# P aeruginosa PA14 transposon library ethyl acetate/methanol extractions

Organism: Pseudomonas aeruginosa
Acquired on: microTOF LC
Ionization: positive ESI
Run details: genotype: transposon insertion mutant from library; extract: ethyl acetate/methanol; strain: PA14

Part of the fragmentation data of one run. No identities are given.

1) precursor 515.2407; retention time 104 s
Peak m/z: 127.0880, 141.0998, 155.0811, 169.0917, 186.1234, 268.1279, 284.1174, 302.1332, 303.1362, 436.9879
relative abundance: 14, 12, 21, 11, 41, 9, 12, 100, 11, 10

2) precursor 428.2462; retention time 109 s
Peak m/z: 86.0981, 130.0506, 144.0809, 147.0739, 157.1290, 182.0881, 227.0997, 244.1279, 245.1409, 351.1796
relative abundance: 11, 8, 7, 11, 13, 6, 21, 100, 8, 7

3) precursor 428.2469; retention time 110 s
Peak m/z: 86.0965, 130.0502, 147.0748, 160.0639, 217.1152, 227.1047, 244.1284, 245.1311, 314.1562, 418.9865
relative abundance: 10, 11, 27, 7, 9, 7, 100, 11, 8, 8

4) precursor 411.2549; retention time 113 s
Peak m/z: 70.0639, 116.0697, 130.0507, 147.0729, 179.0988, 213.1203, 215.1357, 227.0984, 244.1303, 245.1180
relative abundance: 7, 27, 8, 29, 7, 83, 9, 14, 100, 8

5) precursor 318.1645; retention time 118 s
Peak m/z: 84.0792, 120.0821, 147.1119, 153.0983, 173.1236, 181.0982, 227.1142, 244.1669, 300.1709, 301.1664
relative abundance: 22, 16, 22, 22, 16, 22, 26, 39, 100, 25

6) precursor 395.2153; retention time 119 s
Peak m/z: 110.0711, 155.0907, 166.0552, 178.1282, 187.1033, 217.1176, 221.1005, 249.0932, 266.1255, 314.1672
relative abundance: 100, 98, 14, 17, 15, 75, 20, 44, 68, 14

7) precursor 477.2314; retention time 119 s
Peak m/z: 150.0574, 151.0665, 157.0914, 168.0678, 185.0934, 214.0538, 229.1564, 230.1614, 346.1702, 378.1346
relative abundance: 19, 44, 15, 17, 18, 27, 100, 12, 13, 14

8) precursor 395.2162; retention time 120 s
Peak m/z: 70.0633, 110.0702, 155.0936, 166.0660, 217.1159, 248.1202, 249.0994, 266.1221, 328.1467, 334.1815
relative abundance: 25, 100, 42, 22, 45, 32, 52, 84, 28, 19

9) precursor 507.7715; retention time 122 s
Peak m/z: 191.0830, 217.1166, 266.1225, 314.1719, 328.1834, 345.1694, 346.1543, 363.1761, 474.2108, 475.2081
relative abundance: 22, 100, 22, 62, 21, 22, 21, 43, 30, 21

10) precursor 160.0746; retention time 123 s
Peak m/z: 90.0426, 91.0532, 104.0488, 106.0480, 117.0604, 118.0652, 132.0551, 142.0645, 158.0593, 160.0730
relative abundance: 4, 7, 3, 4, 21, 5, 3, 5, 3, 100

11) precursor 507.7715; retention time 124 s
Peak m/z: 191.0822, 208.1058, 217.1174, 266.1228, 314.1707, 328.1772, 346.1499, 363.1710, 446.2209, 474.2155
relative abundance: 32, 30, 100, 37, 69, 50, 43, 55, 35, 50

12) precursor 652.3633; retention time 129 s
Peak m/z: 181.0976, 208.1049, 217.1143, 218.1200, 314.1679, 315.1704, 321.1897, 339.1988, 437.2534, 652.3608
relative abundance: 10, 10, 27, 10, 100, 8, 11, 14, 9, 9

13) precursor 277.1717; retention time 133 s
Peak m/z: 70.0651, 84.0437, 86.0924, 130.0551, 147.0752, 169.1344, 183.1467, 197.1295, 211.1420, 244.1305
relative abundance: 60, 26, 15, 14, 14, 69, 100, 18, 76, 33

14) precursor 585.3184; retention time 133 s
Peak m/z: 183.1466, 198.1276, 211.1415, 212.1027, 226.1168, 244.1293, 339.1980, 355.1552, 472.2390, 585.3221
relative abundance: 29, 35, 53, 40, 100, 26, 48, 60, 93, 26

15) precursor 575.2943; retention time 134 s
Peak m/z: 70.0630, 120.0814, 198.1281, 216.1017, 217.1302, 226.1217, 245.1306, 331.1601, 350.2024, 428.2103
relative abundance: 48, 28, 15, 17, 58, 19, 49, 62, 20, 100

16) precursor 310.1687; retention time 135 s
Peak m/z: 70.0641, 84.0800, 120.0798, 130.0859, 147.1121, 217.1326, 218.1395, 226.1568, 244.1666, 300.1736
relative abundance: 30, 27, 19, 23, 50, 61, 18, 26, 100, 15

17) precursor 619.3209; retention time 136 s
Peak m/z: 120.0781, 201.1105, 229.1017, 244.1649, 245.1665, 358.1565, 376.1692, 391.2299, 488.2787, 619.3223
relative abundance: 14, 19, 23, 100, 20, 17, 35, 19, 23, 33

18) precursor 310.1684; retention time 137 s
Peak m/z: 70.0626, 84.0784, 120.0798, 129.1019, 130.0834, 147.1136, 217.1355, 226.1511, 244.1622, 300.1690
relative abundance: 35, 17, 31, 13, 11, 41, 24, 21, 100, 26

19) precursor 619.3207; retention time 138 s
Peak m/z: 120.0826, 129.0982, 181.0953, 215.1369, 230.1090, 244.1628, 245.1318, 344.2039, 368.1038, 619.3243
relative abundance: 28, 20, 14, 15, 25, 100, 22, 14, 19, 25

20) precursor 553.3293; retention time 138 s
Peak m/z: 147.0732, 183.1424, 212.0988, 228.1295, 229.1543, 230.1163, 241.1512, 244.1272, 245.1177, 343.2013
relative abundance: 21, 38, 33, 17, 78, 43, 19, 100, 42, 25

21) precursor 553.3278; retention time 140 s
Peak m/z: 199.1761, 211.1462, 212.1125, 229.1526, 230.1144, 244.1295, 245.1110, 325.1853, 328.1349, 440.2533
relative abundance: 22, 32, 42, 100, 38, 30, 46, 38, 22, 22

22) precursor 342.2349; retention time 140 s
Peak m/z: 69.0699, 70.0653, 86.0948, 96.0739, 145.0624, 183.1454, 211.1387, 229.1533, 230.1578, 252.0514
relative abundance: 3, 5, 4, 3, 3, 13, 3, 100, 17, 3

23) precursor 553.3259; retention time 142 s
Peak m/z: 86.0948, 211.1389, 212.1062, 229.1559, 230.1169, 239.1417, 244.1266, 309.1448, 325.1799, 377.2216
relative abundance: 12, 14, 24, 100, 71, 18, 14, 13, 14, 12

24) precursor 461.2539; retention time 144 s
Peak m/z: 70.0639, 157.0947, 169.1294, 195.1156, 197.1254, 229.1532, 230.1626, 263.1343, 264.1415, 360.1922
relative abundance: 27, 38, 31, 28, 31, 100, 27, 80, 18, 80

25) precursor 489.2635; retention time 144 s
Peak m/z: 70.0639, 116.0676, 136.0752, 183.1473, 211.1415, 233.1271, 261.1203, 263.1406, 279.1320, 374.2082
relative abundance: 16, 17, 52, 63, 100, 100, 78, 26, 46, 19

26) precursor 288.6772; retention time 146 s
Peak m/z: 110.0706, 116.0677, 137.1057, 159.0659, 178.1301, 179.1332, 223.1542, 235.0723, 251.1443, 252.0939
relative abundance: 100, 12, 11, 11, 45, 14, 43, 16, 29, 24

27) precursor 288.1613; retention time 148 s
Peak m/z: 70.0629, 86.0977, 110.0711, 111.0731, 116.0707, 167.1546, 178.1319, 179.1357, 223.1546, 251.1501
relative abundance: 13, 7, 100, 14, 18, 8, 64, 8, 74, 42

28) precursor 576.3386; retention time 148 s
Peak m/z: 110.0711, 138.0627, 178.1328, 183.1482, 211.1434, 212.1440, 223.1542, 251.1485, 252.1529, 326.2051
relative abundance: 28, 19, 41, 54, 98, 16, 100, 93, 16, 62

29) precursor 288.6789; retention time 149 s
Peak m/z: 86.0947, 110.0711, 111.0703, 159.0657, 178.1320, 212.0993, 219.1285, 223.1526, 224.1581, 251.1466
relative abundance: 25, 100, 16, 6, 49, 8, 6, 62, 13, 6

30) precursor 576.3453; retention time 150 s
Peak m/z: 178.1319, 183.1494, 211.1436, 223.1574, 229.1498, 230.1625, 251.1472, 326.2072, 327.2032, 407.1849
relative abundance: 16, 100, 88, 47, 28, 23, 89, 64, 15, 15

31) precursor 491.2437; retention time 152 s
Peak m/z: 120.0811, 154.0701, 197.1209, 213.1171, 217.1326, 229.1079, 233.1312, 245.1277, 246.1344, 247.0606
relative abundance: 26, 23, 13, 14, 29, 15, 20, 100, 40, 14

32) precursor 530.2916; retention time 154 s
Peak m/z: 155.0838, 201.1327, 229.1528, 245.1166, 247.1166, 284.1367, 286.1753, 314.2097, 376.2260, 383.2280
relative abundance: 22, 9, 100, 15, 8, 15, 21, 10, 9, 39

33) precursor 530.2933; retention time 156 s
Peak m/z: 120.0779, 127.0868, 155.0785, 217.1320, 229.1549, 230.1582, 245.1257, 286.1737, 302.1413, 383.2261
relative abundance: 8, 10, 14, 14, 100, 9, 11, 15, 11, 19

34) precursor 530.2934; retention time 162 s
Peak m/z: 120.0802, 127.0852, 155.0798, 156.0809, 217.1318, 229.1540, 230.1583, 245.1246, 286.1732, 383.2332
relative abundance: 7, 19, 25, 10, 19, 100, 10, 8, 17, 8

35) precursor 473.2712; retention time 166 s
Peak m/z: 70.0585, 146.0234, 199.0857, 215.1271, 217.1334, 229.1534, 230.1595, 245.1264, 247.0263, 334.1310
relative abundance: 9, 10, 9, 9, 62, 100, 9, 12, 12, 10

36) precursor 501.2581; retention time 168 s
Peak m/z: 70.0648, 136.0741, 155.0802, 183.1495, 213.0851, 217.1316, 230.1120, 245.1222, 252.1299, 337.2212
relative abundance: 29, 25, 37, 27, 30, 26, 100, 20, 20, 41

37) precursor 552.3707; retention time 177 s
Peak m/z: 70.0654, 183.1479, 211.1426, 212.1422, 229.1526, 230.1584, 306.2230, 324.2267, 325.2302, 337.2370
relative abundance: 9, 52, 67, 12, 100, 32, 11, 13, 10, 9

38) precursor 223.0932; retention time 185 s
Peak m/z: 102.0297, 152.0430, 169.0744, 179.0609, 180.0634, 196.0838, 197.0669, 207.0548, 208.0580, 209.0239
relative abundance: 6, 9, 6, 100, 7, 6, 12, 50, 5, 5

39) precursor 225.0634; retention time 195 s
Peak m/z: 85.0744, 97.9697, 121.0365, 149.0972, 171.0529, 178.0327, 179.0576, 180.0635, 197.0644, 207.0490
relative abundance: 10, 8, 8, 8, 9, 23, 100, 41, 10, 15

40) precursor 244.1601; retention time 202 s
Peak m/z: 116.0538, 142.9662, 154.0571, 158.0624, 159.0745, 160.0723, 162.0542, 175.0613, 184.0722, 202.0740
relative abundance: 35, 33, 27, 46, 94, 38, 38, 100, 42, 51

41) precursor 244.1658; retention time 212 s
Peak m/z: 132.0480, 145.0470, 159.0644, 160.0724, 168.0762, 172.0772, 184.0742, 188.0746, 242.1550, 244.1669
relative abundance: 8, 8, 41, 11, 8, 12, 25, 8, 7, 100

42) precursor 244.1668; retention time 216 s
Peak m/z: 130.0628, 146.0589, 159.0639, 160.0734, 172.0739, 175.0611, 184.0716, 186.0838, 242.1577, 244.1655
relative abundance: 12, 10, 38, 17, 13, 8, 14, 10, 10, 100

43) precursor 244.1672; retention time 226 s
Peak m/z: 158.0545, 159.0674, 160.0708, 172.0751, 173.0795, 175.0587, 184.0720, 185.0795, 242.1506, 244.1693
relative abundance: 7, 45, 13, 25, 10, 4, 9, 8, 6, 100

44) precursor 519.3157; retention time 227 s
Peak m/z: 159.0599, 176.0919, 244.1396, 258.1468, 259.1623, 260.1623, 261.1697, 263.1820, 278.1775, 517.2406
relative abundance: 5, 5, 4, 32, 5, 100, 13, 4, 5, 4

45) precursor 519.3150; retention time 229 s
Peak m/z: 159.0648, 163.0580, 242.1614, 257.0648, 257.1363, 258.1486, 259.1491, 260.1647, 261.1625, 462.3695
relative abundance: 8, 4, 4, 4, 3, 41, 13, 100, 21, 4

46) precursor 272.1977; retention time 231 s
Peak m/z: 159.0649, 160.0687, 168.0814, 169.0828, 172.0771, 173.0794, 184.0748, 185.0808, 270.1848, 272.2001
relative abundance: 48, 12, 11, 8, 41, 10, 45, 27, 45, 100

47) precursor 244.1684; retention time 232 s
Peak m/z: 159.0673, 160.0698, 168.0774, 172.0733, 173.0783, 175.0626, 184.0747, 185.0817, 242.1541, 244.1697
relative abundance: 57, 8, 6, 17, 10, 8, 29, 16, 22, 100

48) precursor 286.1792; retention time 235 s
Peak m/z: 159.0649, 162.0527, 172.0750, 175.0638, 184.0732, 188.0693, 198.0896, 199.0985, 212.1033, 286.1805
relative abundance: 50, 33, 30, 47, 27, 24, 45, 35, 28, 100

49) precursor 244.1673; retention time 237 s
Peak m/z: 150.1810, 158.0579, 159.0643, 160.0702, 172.0731, 175.0610, 176.0746, 186.0626, 187.0589, 244.1683
relative abundance: 5, 6, 41, 14, 29, 12, 6, 13, 9, 100

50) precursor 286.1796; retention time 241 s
Peak m/z: 159.0666, 162.0516, 172.0759, 175.0574, 183.0670, 184.0729, 186.0587, 188.0723, 198.0917, 286.1808
relative abundance: 71, 18, 24, 37, 17, 26, 17, 25, 34, 100

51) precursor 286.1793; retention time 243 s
Peak m/z: 158.0583, 159.0652, 172.0754, 175.0605, 183.0672, 184.0769, 186.0599, 198.0904, 212.1068, 286.1808
relative abundance: 14, 58, 22, 18, 14, 22, 23, 28, 14, 100

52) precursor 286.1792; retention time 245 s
Peak m/z: 158.0607, 159.0665, 172.0724, 175.0605, 184.0728, 186.0660, 188.0667, 198.0892, 199.0907, 286.1766
relative abundance: 17, 18, 14, 16, 24, 8, 12, 26, 8, 100

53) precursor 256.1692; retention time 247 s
Peak m/z: 147.0646, 158.0618, 159.0641, 172.0697, 173.0792, 175.0608, 184.0754, 185.0794, 186.0550, 256.1670
relative abundance: 19, 19, 36, 32, 21, 100, 50, 28, 74, 72

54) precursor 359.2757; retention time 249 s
Peak m/z: 140.1375, 154.0492, 165.8905, 175.0598, 249.1046, 258.1903, 260.1645, 261.1693, 262.1694, 312.0327
relative abundance: 7, 6, 7, 17, 7, 7, 100, 17, 9, 9

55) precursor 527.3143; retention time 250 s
Peak m/z: 211.1317, 260.1583, 270.1835, 270.8849, 271.1843, 272.2029, 286.1758, 288.9213, 358.1790, 382.2520
relative abundance: 14, 9, 100, 6, 30, 13, 6, 7, 6, 6

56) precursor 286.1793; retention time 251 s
Peak m/z: 158.0563, 159.0664, 162.0538, 172.0736, 175.0590, 184.0746, 185.0801, 198.0915, 200.0698, 286.1783
relative abundance: 18, 47, 29, 27, 16, 38, 18, 52, 19, 100

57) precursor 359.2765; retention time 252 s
Peak m/z: 97.0697, 135.1162, 162.0542, 175.0613, 176.0749, 198.8520, 258.1837, 260.1615, 261.1671, 342.3138
relative abundance: 4, 4, 3, 15, 4, 3, 8, 100, 20, 4

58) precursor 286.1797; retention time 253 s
Peak m/z: 159.0654, 162.0532, 172.0735, 175.0609, 183.0654, 184.0731, 186.0629, 188.0658, 198.0895, 286.1790
relative abundance: 62, 25, 35, 31, 15, 26, 13, 15, 60, 100

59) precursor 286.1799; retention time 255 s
Peak m/z: 158.0587, 159.0665, 162.0527, 172.0710, 175.0630, 184.0741, 185.0772, 186.0851, 198.0887, 286.1786
relative abundance: 15, 70, 23, 24, 20, 35, 18, 12, 53, 100

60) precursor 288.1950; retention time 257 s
Peak m/z: 159.0667, 160.0704, 162.0541, 172.0740, 175.0607, 184.0727, 186.0861, 198.0897, 286.1791, 288.1961
relative abundance: 53, 9, 14, 14, 9, 17, 8, 24, 40, 100

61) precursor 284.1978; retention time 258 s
Peak m/z: 158.0582, 159.0676, 172.0770, 175.0619, 183.0643, 184.0741, 186.0566, 198.0903, 199.0953, 284.2006
relative abundance: 36, 49, 27, 29, 41, 100, 29, 100, 26, 26

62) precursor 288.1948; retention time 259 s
Peak m/z: 158.0583, 159.0664, 162.0530, 172.0755, 175.0616, 184.0746, 186.0867, 198.0897, 286.1794, 288.1946
relative abundance: 8, 53, 11, 13, 13, 17, 16, 20, 35, 100

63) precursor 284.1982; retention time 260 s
Peak m/z: 158.0614, 159.0662, 162.0545, 172.0737, 175.0624, 183.0673, 184.0759, 186.0572, 198.0897, 284.1949
relative abundance: 23, 52, 20, 21, 17, 28, 56, 18, 100, 16

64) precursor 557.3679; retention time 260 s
Peak m/z: 159.0739, 160.0724, 268.2944, 270.1841, 271.1855, 272.1972, 286.1796, 287.1837, 288.1953, 289.2028
relative abundance: 9, 6, 6, 100, 12, 69, 78, 26, 58, 22

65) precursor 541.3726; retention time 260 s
Peak m/z: 206.0899, 245.9357, 270.1842, 271.1860, 272.1982, 273.2043, 286.1748, 288.2029, 333.2581, 447.1459
relative abundance: 3, 3, 100, 19, 69, 14, 7, 4, 3, 4

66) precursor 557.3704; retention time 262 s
Peak m/z: 162.0551, 270.1841, 271.1864, 272.1993, 273.2005, 284.2110, 286.1799, 287.1823, 288.1941, 289.2008
relative abundance: 7, 100, 14, 71, 13, 4, 89, 16, 25, 9

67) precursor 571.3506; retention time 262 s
Peak m/z: 174.0592, 272.1978, 284.1982, 286.1784, 287.1807, 288.1929, 289.1934, 298.2156, 300.1893, 560.5743
relative abundance: 3, 5, 5, 100, 28, 33, 4, 3, 5, 4

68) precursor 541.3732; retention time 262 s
Peak m/z: 159.0739, 173.0767, 267.8039, 270.1837, 271.1890, 272.1972, 273.2024, 274.2893, 286.1755, 538.3567
relative abundance: 3, 3, 3, 100, 17, 51, 6, 5, 4, 3

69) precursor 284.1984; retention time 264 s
Peak m/z: 158.0605, 159.0680, 160.0726, 162.0546, 175.0624, 183.0714, 184.0754, 186.0580, 198.0912, 284.1951
relative abundance: 35, 62, 26, 36, 100, 21, 60, 33, 70, 73

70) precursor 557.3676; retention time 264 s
Peak m/z: 175.0617, 244.1401, 270.1844, 271.1864, 272.1996, 273.2063, 286.1889, 287.1826, 288.1927, 289.2025
relative abundance: 6, 7, 70, 33, 100, 14, 11, 14, 74, 16

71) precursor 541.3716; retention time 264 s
Peak m/z: 86.1008, 199.0953, 270.1843, 271.1839, 272.1988, 273.2061, 288.1969, 368.9606, 437.1877, 454.9308
relative abundance: 4, 4, 100, 31, 75, 16, 4, 4, 4, 4

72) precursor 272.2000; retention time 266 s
Peak m/z: 159.0668, 160.0712, 172.0744, 173.0803, 175.0614, 184.0742, 185.0805, 186.0851, 270.1846, 272.2003
relative abundance: 40, 6, 18, 4, 4, 31, 14, 5, 37, 100

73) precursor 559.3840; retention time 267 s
Peak m/z: 159.0629, 270.1840, 271.1895, 272.2012, 273.2097, 274.1783, 284.1955, 286.1799, 288.1951, 289.1992
relative abundance: 6, 50, 15, 74, 9, 7, 7, 7, 100, 10

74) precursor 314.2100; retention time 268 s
Peak m/z: 158.0589, 159.0679, 160.0712, 162.0561, 174.0513, 184.0732, 185.0766, 186.0847, 196.0730, 314.2097
relative abundance: 27, 41, 21, 36, 19, 57, 30, 18, 17, 100

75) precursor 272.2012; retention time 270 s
Peak m/z: 159.0681, 160.0715, 168.0793, 172.0758, 173.0803, 184.0753, 185.0820, 186.0888, 270.1860, 272.2028
relative abundance: 34, 5, 2, 15, 4, 13, 6, 3, 15, 100

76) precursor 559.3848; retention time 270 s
Peak m/z: 270.1862, 271.1891, 272.2003, 273.2005, 274.1920, 288.1961, 289.1976, 290.2032
relative abundance: 39, 10, 100, 15, 4, 100, 20, 3

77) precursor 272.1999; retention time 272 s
Peak m/z: 159.0670, 160.0707, 172.0744, 173.0801, 175.0610, 184.0738, 185.0814, 186.0862, 270.1833, 272.2003
relative abundance: 54, 8, 22, 5, 7, 23, 13, 5, 21, 100

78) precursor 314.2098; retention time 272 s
Peak m/z: 159.0666, 160.0733, 162.0521, 172.0746, 174.0544, 175.0630, 184.0735, 198.0904, 296.2019, 314.2102
relative abundance: 45, 18, 17, 28, 12, 13, 33, 17, 15, 100

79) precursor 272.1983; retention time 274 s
Peak m/z: 159.0676, 160.0711, 172.0737, 175.0624, 184.0763, 185.0788, 186.0765, 188.0670, 270.1846, 272.1998
relative abundance: 31, 8, 22, 19, 17, 21, 4, 3, 31, 100

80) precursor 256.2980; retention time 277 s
Peak m/z: 146.0583, 150.9637, 158.1108, 175.0628, 186.0533, 187.0595, 188.0675, 227.9729, 230.8888, 256.3016
relative abundance: 4, 5, 6, 32, 12, 6, 8, 6, 4, 100

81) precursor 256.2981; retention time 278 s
Peak m/z: 146.0648, 146.9417, 172.0720, 176.0582, 186.0516, 188.0684, 256.2968
relative abundance: 4, 6, 5, 4, 7, 5, 100

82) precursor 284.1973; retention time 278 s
Peak m/z: 146.0585, 147.0667, 174.0531, 175.0620, 176.0688, 186.0543, 188.0690, 198.0918, 200.0666, 284.1975
relative abundance: 17, 8, 15, 100, 9, 42, 18, 8, 9, 21

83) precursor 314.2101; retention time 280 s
Peak m/z: 158.0602, 159.0662, 162.0539, 172.0744, 175.0632, 184.0743, 185.0804, 188.0666, 198.0918, 314.2095
relative abundance: 13, 51, 16, 31, 23, 47, 16, 14, 15, 100

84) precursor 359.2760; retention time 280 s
Peak m/z: 83.0874, 153.1242, 179.1246, 236.0311, 260.1646, 296.2940, 297.2951, 301.2063, 309.1683, 357.2560
relative abundance: 7, 10, 8, 4, 18, 100, 31, 10, 6, 6

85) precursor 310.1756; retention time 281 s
Peak m/z: 158.0621, 159.0649, 160.0724, 175.0608, 184.0724, 185.0837, 196.0716, 198.0865, 210.0910, 224.1024
relative abundance: 23, 26, 7, 7, 100, 25, 19, 29, 18, 19

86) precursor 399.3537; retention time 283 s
Peak m/z: 159.0621, 193.0348, 258.1394, 296.2946, 297.2956, 298.2167, 299.2252, 300.7862, 355.1939, 397.3159
relative abundance: 5, 6, 5, 100, 18, 17, 13, 7, 4, 5

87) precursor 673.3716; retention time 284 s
Peak m/z: 211.1329, 315.1098, 333.1132, 381.2624, 382.2607, 503.2405, 504.2456, 527.3200, 528.3190, 673.3725
relative abundance: 20, 46, 12, 65, 17, 22, 13, 20, 10, 100

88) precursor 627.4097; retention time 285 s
Peak m/z: 109.0956, 159.0661, 184.0726, 293.1693, 296.2050, 310.2418, 314.2097, 315.2180, 352.2330, 465.4597
relative abundance: 9, 13, 9, 8, 13, 9, 100, 19, 8, 11

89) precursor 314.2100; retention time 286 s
Peak m/z: 146.0595, 158.0577, 159.0664, 162.0549, 172.0746, 174.0538, 175.0620, 184.0742, 188.0689, 314.2109
relative abundance: 8, 14, 41, 8, 16, 8, 19, 16, 11, 100

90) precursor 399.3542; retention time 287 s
Peak m/z: 81.0664, 85.0982, 109.0957, 113.1337, 283.2572, 296.2920, 297.2980, 300.2340, 301.0740, 357.1552
relative abundance: 5, 7, 4, 4, 15, 100, 33, 6, 4, 8

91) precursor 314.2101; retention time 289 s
Peak m/z: 159.0672, 162.0546, 172.0759, 175.0611, 184.0744, 188.0676, 198.0907, 199.0941, 312.2277, 314.2108
relative abundance: 26, 9, 13, 29, 18, 11, 10, 11, 19, 100

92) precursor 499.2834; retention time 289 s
Peak m/z: 86.1067, 183.0955, 211.1280, 321.0265, 329.1562, 330.1705, 353.2235, 354.2324, 357.1887, 499.2826
relative abundance: 9, 33, 34, 10, 46, 8, 51, 11, 36, 100

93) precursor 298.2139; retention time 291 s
Peak m/z: 159.0674, 172.0737, 173.0770, 183.0708, 184.0762, 185.0819, 186.0903, 198.0917, 296.1983, 298.2169
relative abundance: 18, 12, 7, 6, 14, 10, 8, 6, 8, 100

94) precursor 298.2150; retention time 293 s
Peak m/z: 159.0678, 160.0693, 172.0734, 184.0761, 185.0820, 186.0894, 198.0915, 211.0972, 296.2008, 298.2162
relative abundance: 27, 4, 23, 31, 18, 7, 4, 6, 14, 100

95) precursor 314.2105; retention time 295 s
Peak m/z: 146.0594, 159.0664, 172.0746, 174.0549, 175.0627, 184.0762, 188.0698, 198.0894, 312.2327, 314.2107
relative abundance: 9, 22, 12, 8, 34, 11, 10, 23, 13, 100

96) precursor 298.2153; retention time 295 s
Peak m/z: 159.0667, 160.0711, 168.0792, 172.0737, 173.0804, 184.0760, 185.0809, 186.0906, 198.0895, 298.2184
relative abundance: 37, 5, 3, 27, 5, 40, 12, 6, 6, 100

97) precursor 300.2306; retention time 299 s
Peak m/z: 159.0662, 160.0715, 172.0748, 173.0773, 184.0751, 185.0822, 186.0899, 198.0911, 298.2171, 300.2315
relative abundance: 27, 2, 15, 5, 20, 12, 4, 3, 65, 100

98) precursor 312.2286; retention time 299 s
Peak m/z: 146.0596, 159.0675, 160.0753, 172.0733, 174.0550, 175.0613, 184.0762, 188.0684, 310.2137, 312.2294
relative abundance: 10, 44, 11, 40, 10, 29, 7, 16, 15, 100

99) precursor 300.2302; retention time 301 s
Peak m/z: 159.0664, 168.0775, 172.0735, 173.0806, 184.0744, 185.0800, 186.0849, 198.0880, 298.2159, 300.2318
relative abundance: 28, 3, 22, 5, 23, 13, 3, 3, 58, 100

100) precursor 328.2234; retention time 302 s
Peak m/z: 159.0658, 172.0753, 173.0819, 175.0637, 185.0269, 190.0791, 199.0980, 226.1189, 325.2462, 326.2437
relative abundance: 59, 26, 17, 21, 9, 9, 11, 10, 10, 100
